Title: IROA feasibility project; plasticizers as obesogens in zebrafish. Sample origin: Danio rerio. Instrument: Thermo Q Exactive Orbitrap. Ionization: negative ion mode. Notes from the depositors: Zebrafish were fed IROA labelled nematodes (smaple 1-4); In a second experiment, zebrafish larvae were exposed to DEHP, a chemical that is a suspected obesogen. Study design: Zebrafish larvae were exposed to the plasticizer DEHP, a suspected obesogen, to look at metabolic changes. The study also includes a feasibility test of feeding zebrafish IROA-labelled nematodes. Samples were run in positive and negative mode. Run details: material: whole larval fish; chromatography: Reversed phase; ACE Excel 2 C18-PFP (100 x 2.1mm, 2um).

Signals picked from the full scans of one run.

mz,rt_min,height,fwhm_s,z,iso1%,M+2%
184.075,0.82,4.5e4,2,-,-,-
260.088,0.82,4.1e4,3,-,-,-
710.233,0.82,3.8e4,2,1,26,-
215.022,0.82,3.1e4,3,-,-,-
180.033,0.82,3.0e4,2,-,-,-
173.007,0.82,2.7e4,2,-,-,-
786.248,0.83,3.8e4,2,1,42,-
326.109,0.83,3.6e4,2,-,-,-
238.093,0.83,3.4e4,2,-,-,-
666.247,0.83,3.4e4,2,-,-,-
683.221,0.83,3.1e4,3,-,-,-
429.125,0.83,4.1e4,3,-,-,-
566.051,0.83,2.8e4,2,-,-,-
149.046,0.83,5.3e4,4,-,-,-
698.268,0.83,2.9e4,2,-,-,-
157.014,0.83,2.7e4,5,-,-,-
334.076,0.83,2.6e4,1,-,-,-
725.197,0.83,2.6e4,2,-,-,-
402.994,0.84,9.1e4,4,-,-,-
331.059,0.84,2.5e4,3,-,-,-
224.963,0.84,2.5e4,1,-,-,-
175.025,0.84,1.2e5,4,-,-,-
221.066,0.84,6.2e4,6,-,-,-
114.056,0.84,4.4e4,2,-,-,-
244.013,0.84,4.2e4,2,-,-,-
383.119,0.85,7.6e4,4,1,10,-
615.142,0.85,3.0e4,2,-,-,-
305.012,0.85,2.9e4,2,-,-,-
547.153,0.85,9.1e4,4,1,24,-
443.140,0.85,4.2e4,2,-,-,-
471.134,0.85,3.9e4,4,-,-,-
601.137,0.85,8.3e4,4,1,22,-
386.093,0.85,6.0e4,3,-,-,-
591.141,0.85,5.2e4,3,-,-,-
425.129,0.85,4.4e4,3,-,-,-
579.176,0.85,3.3e4,2,-,-,-
607.124,0.85,3.1e4,2,-,-,-
604.170,0.85,3.0e4,2,-,-,-
489.147,0.85,2.8e4,3,-,-,-
211.028,0.86,1.2e5,3,-,-,-
